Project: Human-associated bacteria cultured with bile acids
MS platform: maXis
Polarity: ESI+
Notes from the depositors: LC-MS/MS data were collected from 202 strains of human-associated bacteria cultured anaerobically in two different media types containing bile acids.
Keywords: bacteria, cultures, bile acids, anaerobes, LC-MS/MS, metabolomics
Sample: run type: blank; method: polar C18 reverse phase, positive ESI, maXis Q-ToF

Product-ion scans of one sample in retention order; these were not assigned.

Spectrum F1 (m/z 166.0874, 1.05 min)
120.0797: 100.0, 84.9589: 83.9, 103.0517: 52.0, 104.0539: 12.2, 116.9642: 7.6, 121.0846: 7.6, 124.0875: 7.2, 102.9666: 6.2, 91.0420: 5.9, 90.9459: 5.8

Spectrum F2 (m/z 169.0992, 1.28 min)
84.9591: 100.0, 102.9686: 15.7, 90.9010: 9.9, 83.0458: 9.6, 141.9696: 9.6, 82.0629: 8.2, 132.9032: 8.2, 149.0735: 7.8, 110.9841: 7.3, 137.0427: 7.1

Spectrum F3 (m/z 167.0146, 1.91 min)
84.9593: 100.0, 102.9671: 11.9, 118.0490: 10.7, 161.0076: 6.8, 119.0007: 5.9, 101.0271: 5.7, 103.0464: 5.6, 148.0373: 5.5, 94.0476: 4.3, 97.0546: 4.3

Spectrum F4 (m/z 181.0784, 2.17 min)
97.9670: 100.0, 113.9616: 68.8, 131.9727: 19.8, 136.9540: 14.2, 98.9695: 11.0, 99.0005: 10.8, 156.9691: 9.6, 110.9591: 9.2, 97.0786: 9.0, 101.9506: 9.0

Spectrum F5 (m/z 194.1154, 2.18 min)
135.0430: 100.0, 107.0481: 60.0, 194.1170: 11.5, 154.9332: 8.6, 84.9605: 8.5, 178.9674: 8.3, 83.9368: 7.2, 134.9238: 7.2, 160.9271: 6.7, 170.9137: 6.7

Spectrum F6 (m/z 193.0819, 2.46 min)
135.0431: 100.0, 107.0474: 54.0, 105.0683: 12.7, 84.9583: 9.2, 118.0002: 8.4, 104.0040: 8.2, 80.9447: 7.8, 136.0449: 7.6, 149.1114: 7.6, 107.0695: 6.6

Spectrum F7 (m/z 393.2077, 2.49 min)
393.2092: 100.0, 199.9352: 12.5, 210.9159: 8.4, 295.9408: 8.4, 216.9403: 8.0, 112.0872: 7.7, 330.8817: 7.7, 215.8901: 7.5, 293.9038: 7.5, 214.9120: 7.3

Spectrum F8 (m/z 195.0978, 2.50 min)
135.0443: 100.0, 107.0468: 37.4, 136.0447: 21.7, 137.0294: 10.1, 101.9393: 9.0, 159.0348: 8.5, 98.0614: 7.7, 156.9301: 7.3, 84.9596: 7.1, 174.9512: 7.1

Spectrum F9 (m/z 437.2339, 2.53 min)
437.2342: 100.0, 334.9433: 20.3, 361.8960: 10.2, 272.9095: 10.1, 336.0182: 9.0, 278.9583: 8.6, 310.8773: 8.6, 250.9675: 8.5, 188.9198: 8.3, 428.7089: 7.9

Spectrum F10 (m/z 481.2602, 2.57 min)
481.2632: 100.0, 316.0965: 17.7, 186.0757: 15.7, 179.0028: 15.2, 440.8429: 13.6, 248.9083: 13.1, 148.9051: 12.9, 284.9225: 12.6, 174.9135: 12.3, 178.9282: 12.3

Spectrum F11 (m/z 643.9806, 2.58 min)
617.2043: 100.0, 359.1172: 93.2, 431.2411: 91.5, 576.8843: 91.5, 310.6718: 84.7, 602.0393: 83.0, 492.0157: 81.4, 247.1049: 71.2, 516.8651: 71.2, 87.0996: 67.8

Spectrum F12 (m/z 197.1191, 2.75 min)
91.0526: 100.0, 136.0432: 14.4, 92.0588: 14.1, 122.0856: 12.5, 183.0517: 12.2, 141.1374: 11.1, 180.9342: 10.8, 169.0116: 10.6, 84.9650: 10.3, 118.9392: 10.3

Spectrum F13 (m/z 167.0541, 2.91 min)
84.9585: 100.0, 120.0797: 22.7, 125.9852: 15.3, 133.0125: 9.8, 103.0516: 8.9, 124.0856: 8.1, 151.0222: 7.8, 103.9933: 7.2, 123.1178: 6.9, 150.9712: 6.8

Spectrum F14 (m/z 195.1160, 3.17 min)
107.0474: 100.0, 135.0426: 70.3, 136.0486: 15.7, 98.0576: 13.2, 178.9039: 12.8, 158.9211: 10.3, 128.9508: 10.2, 176.9276: 8.0, 174.9680: 7.0, 170.9654: 6.8

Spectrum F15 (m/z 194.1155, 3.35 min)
135.0439: 100.0, 107.0482: 40.1, 98.0591: 23.5, 154.0730: 16.9, 134.9441: 15.4, 84.9586: 10.8, 111.0920: 8.1, 136.9167: 7.5, 101.9472: 7.4, 111.0307: 7.4

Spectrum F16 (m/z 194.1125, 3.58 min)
107.0480: 100.0, 135.0439: 76.2, 136.0462: 15.9, 108.0531: 11.9, 108.0128: 11.7, 149.9401: 9.8, 172.0546: 9.5, 134.9834: 9.3, 112.9958: 9.1, 130.0225: 8.9

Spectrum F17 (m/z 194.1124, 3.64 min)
135.0435: 100.0, 107.0485: 91.7, 136.0462: 9.5, 178.9586: 8.8, 113.9566: 8.4, 100.0715: 8.2, 168.9343: 8.2, 105.0625: 7.6, 152.9514: 7.2, 167.1397: 6.6

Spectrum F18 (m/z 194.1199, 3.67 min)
135.0435: 100.0, 107.0476: 61.6, 104.0289: 11.1, 156.9799: 11.1, 128.9806: 10.9, 100.0813: 10.3, 82.9798: 9.6, 94.0262: 8.3, 114.9680: 7.9, 132.9905: 7.9

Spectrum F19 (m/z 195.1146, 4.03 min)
135.0437: 100.0, 107.0481: 63.3, 136.0480: 28.2, 133.9700: 7.9, 188.0180: 6.9, 98.0593: 6.8, 82.0711: 6.6, 110.0766: 6.1, 157.0081: 5.8, 169.0554: 5.8

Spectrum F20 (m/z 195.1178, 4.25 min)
135.0434: 100.0, 107.0478: 31.8, 98.0581: 12.5, 172.9482: 11.8, 136.0435: 10.4, 101.9501: 9.6, 115.0513: 6.8, 130.9941: 6.3, 124.1104: 6.1, 174.9834: 6.1

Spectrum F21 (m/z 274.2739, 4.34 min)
274.2717: 100.0, 88.0743: 10.9, 99.9853: 8.1, 194.9051: 7.0, 106.0880: 6.8, 256.2638: 6.4, 230.2486: 5.6, 107.0880: 4.6, 257.2734: 4.4, 215.9327: 4.3

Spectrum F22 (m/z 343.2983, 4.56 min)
240.2331: 100.0, 210.9213: 18.2, 136.9220: 16.9, 158.9250: 15.3, 315.0475: 13.0, 107.0851: 12.5, 295.1901: 12.5, 268.9895: 12.2, 85.0598: 11.4, 239.9256: 11.4

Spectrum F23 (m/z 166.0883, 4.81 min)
84.9592: 100.0, 102.9729: 14.3, 124.0890: 10.2, 107.0593: 9.5, 116.9704: 8.9, 120.0809: 8.9, 124.0036: 8.9, 95.0481: 7.2, 149.0681: 6.5, 85.9634: 6.3

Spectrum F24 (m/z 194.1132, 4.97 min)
135.0420: 100.0, 107.0479: 94.2, 84.9601: 13.9, 194.1153: 13.9, 79.0539: 11.5, 136.0218: 8.4, 159.0649: 7.2, 109.0556: 6.3, 136.0502: 6.3, 108.0501: 5.8

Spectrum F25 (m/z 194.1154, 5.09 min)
135.0427: 100.0, 107.0461: 29.5, 148.0411: 10.7, 186.9229: 9.8, 118.0402: 8.4, 148.0639: 8.3, 153.9195: 7.1, 150.9331: 5.9, 162.9216: 5.7, 140.9675: 5.5

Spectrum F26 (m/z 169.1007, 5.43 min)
84.9586: 100.0, 122.0687: 11.8, 116.9711: 10.4, 98.9720: 10.2, 151.9740: 9.0, 80.9914: 8.6, 121.0792: 7.9, 125.0804: 7.6, 124.9725: 6.9, 97.9358: 6.5

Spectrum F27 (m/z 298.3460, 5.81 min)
298.3503: 100.0, 186.2195: 67.6, 232.9248: 14.5, 222.8876: 11.3, 158.9292: 10.4, 214.9145: 10.2, 198.9140: 9.6, 170.0303: 9.0, 93.0715: 8.5, 259.0037: 8.3

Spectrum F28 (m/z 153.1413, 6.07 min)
153.1380: 100.0, 96.0790: 15.6, 82.0603: 10.4, 84.9550: 9.4, 124.0396: 8.8, 97.0744: 8.3, 98.0799: 7.3, 113.0325: 5.2

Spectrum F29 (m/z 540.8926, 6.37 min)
200.9527: 100.0, 336.9384: 22.2, 144.9934: 15.3, 301.1981: 13.0, 285.0047: 10.1, 425.2582: 10.1, 470.9794: 10.1, 356.0770: 9.4, 333.0644: 9.2, 283.2690: 8.3

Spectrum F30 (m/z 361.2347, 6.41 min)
361.2321: 100.0, 90.9779: 14.9, 163.1062: 8.1, 249.1155: 5.4, 263.1483: 5.1, 91.0530: 4.7, 317.2016: 4.6, 118.0946: 4.4, 137.0564: 4.1, 164.0373: 4.1

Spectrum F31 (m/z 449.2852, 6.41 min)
449.2877: 100.0, 100.0795: 7.7, 385.2523: 7.6, 309.1386: 6.1, 308.1564: 5.2, 186.0892: 4.8, 216.0941: 4.8, 342.9822: 4.3, 177.1148: 4.2, 244.9080: 3.9

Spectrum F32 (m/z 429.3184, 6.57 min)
429.3170: 100.0, 90.9750: 18.3, 226.9511: 11.7, 158.9666: 10.0, 184.8862: 6.1, 159.9686: 4.7, 132.0104: 4.6, 324.3215: 4.6, 222.9852: 4.4, 160.9640: 4.3

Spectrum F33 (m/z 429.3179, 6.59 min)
429.3190: 100.0, 90.9768: 22.0, 158.9632: 15.1, 226.9500: 7.1, 182.8987: 4.8, 385.1851: 4.5, 78.9996: 3.9, 128.9530: 3.8, 233.1139: 3.8, 288.1497: 3.5

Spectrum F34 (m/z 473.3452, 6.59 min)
473.3420: 100.0, 200.9540: 14.6, 201.1320: 5.2, 471.3209: 4.7, 176.9248: 4.6, 90.9742: 3.9, 295.1007: 3.5, 330.9948: 3.5, 203.9909: 2.9, 201.9482: 2.8

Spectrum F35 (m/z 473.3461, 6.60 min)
473.3449: 100.0, 200.9533: 11.2, 226.9553: 10.7, 471.2309: 10.3, 137.0975: 8.8, 383.1820: 7.0, 471.3134: 5.7, 144.0875: 5.5, 298.1805: 5.0, 471.2647: 5.0

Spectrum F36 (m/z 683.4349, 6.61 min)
683.4354: 100.0, 209.1160: 12.0, 346.7926: 11.0, 598.8241: 10.1, 252.8788: 8.6, 165.0878: 8.2, 226.9415: 7.9, 496.7971: 7.9, 80.9448: 7.3, 307.1320: 7.3

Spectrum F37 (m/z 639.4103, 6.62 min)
639.4160: 100.0, 184.8891: 23.8, 572.3552: 15.7, 506.1507: 13.1, 637.0936: 13.1, 164.9374: 12.4, 154.0983: 10.0, 171.0110: 9.5, 345.2385: 9.0, 569.2623: 9.0

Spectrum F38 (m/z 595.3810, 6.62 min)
595.3788: 100.0, 252.8728: 27.7, 184.8846: 21.9, 321.8656: 18.6, 373.2240: 14.7, 121.0252: 14.1, 202.8972: 14.1, 90.9750: 13.6, 158.9640: 13.6, 478.2062: 12.5

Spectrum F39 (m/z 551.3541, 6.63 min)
551.3538: 100.0, 345.2346: 22.6, 548.3630: 17.7, 548.4984: 16.6, 437.2391: 15.0, 402.4104: 13.4, 299.2148: 12.8, 414.9296: 12.3, 326.9739: 10.6, 168.9343: 9.5

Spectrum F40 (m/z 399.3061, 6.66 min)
399.3053: 100.0, 271.1493: 10.7, 307.1321: 9.9, 321.2195: 9.4, 337.2195: 8.8, 397.2805: 8.8, 128.9569: 8.3, 397.2191: 7.2, 267.1365: 7.0

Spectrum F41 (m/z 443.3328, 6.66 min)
443.3336: 100.0, 128.9528: 15.0, 441.4728: 10.3, 408.1758: 8.4, 317.1984: 6.3, 441.2296: 6.0, 175.0201: 5.9, 262.8601: 5.7, 229.1562: 5.3, 430.7137: 5.3

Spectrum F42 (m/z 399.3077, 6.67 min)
399.3072: 100.0, 264.1171: 6.7, 312.1209: 6.7, 159.0784: 6.6, 150.1021: 5.9, 90.9751: 5.8, 128.9508: 5.1, 219.9359: 4.9, 262.0053: 4.6, 397.2858: 4.6

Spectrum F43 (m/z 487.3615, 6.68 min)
487.3589: 100.0, 255.2306: 13.6, 283.2628: 10.7, 484.4655: 5.1, 102.0892: 4.6, 228.2327: 4.6, 485.4766: 3.6, 274.2708: 3.4, 429.3308: 3.1, 200.1926: 2.9

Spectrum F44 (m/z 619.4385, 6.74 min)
540.0060: 100.0, 477.9875: 46.1, 619.4363: 43.6, 475.9941: 40.5, 558.0169: 40.0, 393.9692: 33.7, 455.9868: 27.4, 331.9525: 20.8, 413.9774: 19.9, 415.9732: 18.5

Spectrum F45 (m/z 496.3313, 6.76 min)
226.9489: 100.0, 158.9632: 83.6, 90.9740: 33.1, 496.3329: 25.0, 184.8891: 13.7, 251.1218: 12.4, 311.3025: 12.1, 493.3145: 10.8, 371.1241: 10.2, 422.9898: 9.9

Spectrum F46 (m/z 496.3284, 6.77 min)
90.9756: 100.0, 226.9502: 79.9, 496.3239: 49.4, 158.9634: 42.6, 128.9542: 14.8, 367.2836: 8.2, 264.2007: 8.0, 263.1120: 7.5, 240.2620: 7.2, 184.8872: 7.0

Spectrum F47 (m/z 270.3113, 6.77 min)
186.2208: 100.0, 230.1353: 75.7, 148.0838: 34.3, 186.0882: 34.3, 268.1531: 31.4, 132.0605: 30.0, 175.0993: 29.3, 85.1003: 28.6, 117.0144: 27.8, 258.1569: 27.8

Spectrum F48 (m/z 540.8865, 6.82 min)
200.9503: 100.0, 256.2622: 29.2, 311.2966: 23.3, 283.2634: 20.1, 226.9495: 15.1, 284.2954: 14.7, 158.9647: 11.8, 90.9774: 9.5, 257.2741: 7.9, 294.8599: 7.5

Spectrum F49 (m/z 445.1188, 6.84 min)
443.3337: 100.0, 128.9540: 12.8, 149.0429: 11.3, 276.1131: 7.4, 341.0161: 7.2, 140.0735: 7.0, 443.4053: 5.9, 175.0330: 5.2, 389.3049: 5.1, 174.9500: 4.9

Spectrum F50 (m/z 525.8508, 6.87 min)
525.8542: 100.0, 252.8748: 55.6, 184.8869: 36.4, 283.2622: 30.6, 284.2655: 29.7, 90.9758: 25.5, 521.4297: 22.6, 515.2769: 20.1, 177.1154: 19.7, 277.1508: 19.7

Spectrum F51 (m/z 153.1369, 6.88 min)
153.1368: 100.0, 125.1041: 13.4, 96.0815: 9.8, 98.0842: 7.8, 137.0982: 4.4, 123.0820: 4.2, 111.0986: 3.3, 112.0977: 2.7, 124.0816: 2.6, 150.0504: 2.6

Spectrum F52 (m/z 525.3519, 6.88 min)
525.3524: 100.0, 184.8887: 38.9, 522.5995: 19.7, 283.2617: 17.8, 252.8767: 15.1, 320.8676: 13.3, 523.2761: 11.0, 295.1428: 8.9, 165.0859: 8.5, 258.2549: 8.5

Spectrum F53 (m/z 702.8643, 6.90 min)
226.9495: 100.0, 158.9642: 23.9, 90.9772: 16.1, 227.9577: 13.7, 373.2338: 10.5, 199.1921: 7.1, 286.8372: 6.5, 385.0976: 6.5, 228.8770: 6.2, 226.8777: 5.9

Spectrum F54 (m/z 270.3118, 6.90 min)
270.3155: 100.0, 186.2201: 43.0, 158.0836: 11.0, 85.0641: 10.3, 102.1248: 8.4, 147.0779: 8.0, 230.1373: 8.0, 105.0123: 7.2, 217.0475: 7.0, 109.0959: 6.9

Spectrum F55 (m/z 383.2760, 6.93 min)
383.2770: 100.0, 164.9175: 5.7, 339.1223: 5.5, 381.3005: 4.9, 363.3140: 4.7, 141.0902: 4.3, 308.1288: 4.3, 255.1432: 4.2, 115.0864: 3.9, 381.1972: 3.7

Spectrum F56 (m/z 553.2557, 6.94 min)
553.2551: 100.0, 550.6234: 48.9, 551.6292: 17.8, 158.9641: 10.7, 359.1571: 7.7, 489.1224: 7.3, 238.9379: 7.1, 419.1821: 7.0, 264.9279: 6.8, 347.1797: 6.4

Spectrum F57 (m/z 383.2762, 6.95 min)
383.2789: 100.0, 311.2071: 10.7, 245.1181: 10.2, 81.0678: 9.8, 222.1538: 9.6, 128.1040: 9.0, 133.0632: 8.7, 311.1366: 8.3, 255.1844: 7.7, 152.0790: 7.5

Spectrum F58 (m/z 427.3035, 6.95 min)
90.9765: 100.0, 427.3031: 97.6, 158.9640: 73.5, 425.2857: 44.5, 301.1410: 34.7, 226.9500: 26.5, 223.9981: 14.2, 277.1426: 14.2, 95.0836: 11.7, 329.1856: 11.5

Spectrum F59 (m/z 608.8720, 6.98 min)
200.9520: 100.0, 336.9277: 28.7, 606.4351: 7.2, 226.9518: 6.0, 90.9759: 5.9, 202.9633: 5.4, 606.3143: 5.2, 463.2555: 5.1, 607.1431: 5.0, 539.1288: 4.5

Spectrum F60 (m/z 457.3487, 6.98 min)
457.3505: 100.0, 184.8897: 33.7, 415.2820: 9.2, 455.3390: 8.4, 202.2042: 8.1, 373.3073: 7.7, 325.1515: 7.3, 418.1018: 7.1, 320.8629: 7.0, 437.2608: 7.0

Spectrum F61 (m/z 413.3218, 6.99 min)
413.3252: 100.0, 119.0847: 16.0, 123.1138: 8.5, 83.0858: 7.8, 411.3387: 7.5, 411.3033: 6.1, 167.1009: 5.8, 373.1631: 5.4, 345.1831: 5.1, 279.0868: 4.9

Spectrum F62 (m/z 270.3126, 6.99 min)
270.3136: 100.0, 186.2219: 21.4, 86.0626: 5.6, 254.2646: 5.3, 187.2258: 5.2, 130.1180: 4.9, 158.1907: 4.9, 85.0973: 4.6, 87.0609: 4.5, 254.1195: 4.2

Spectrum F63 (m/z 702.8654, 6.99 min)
226.9500: 100.0, 158.9616: 23.8, 90.9755: 11.3, 227.9490: 6.5, 295.0972: 5.5, 363.9463: 5.3, 242.9342: 4.1, 347.2608: 3.8, 453.8635: 3.8, 500.1521: 3.7

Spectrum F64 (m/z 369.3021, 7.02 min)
369.2989: 100.0, 367.2804: 13.8, 184.8918: 12.0, 327.0382: 10.5, 106.9663: 9.1, 123.0415: 7.2, 164.9283: 7.0, 186.8837: 6.8, 326.3522: 6.8, 187.1046: 6.6

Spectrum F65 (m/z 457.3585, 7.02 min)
457.3525: 100.0, 184.8888: 20.2, 252.8834: 8.1, 363.8260: 7.6, 182.8993: 7.2, 320.8733: 6.7, 120.0032: 6.4, 125.0961: 6.1, 315.1606: 6.1, 436.2494: 6.1

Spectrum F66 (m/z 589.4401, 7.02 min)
589.4324: 100.0, 184.8902: 37.0, 587.5580: 22.3, 252.8744: 20.2, 320.8644: 12.4, 226.9493: 11.1, 407.7837: 11.1, 419.2611: 9.0, 341.8722: 8.8, 117.0682: 8.6
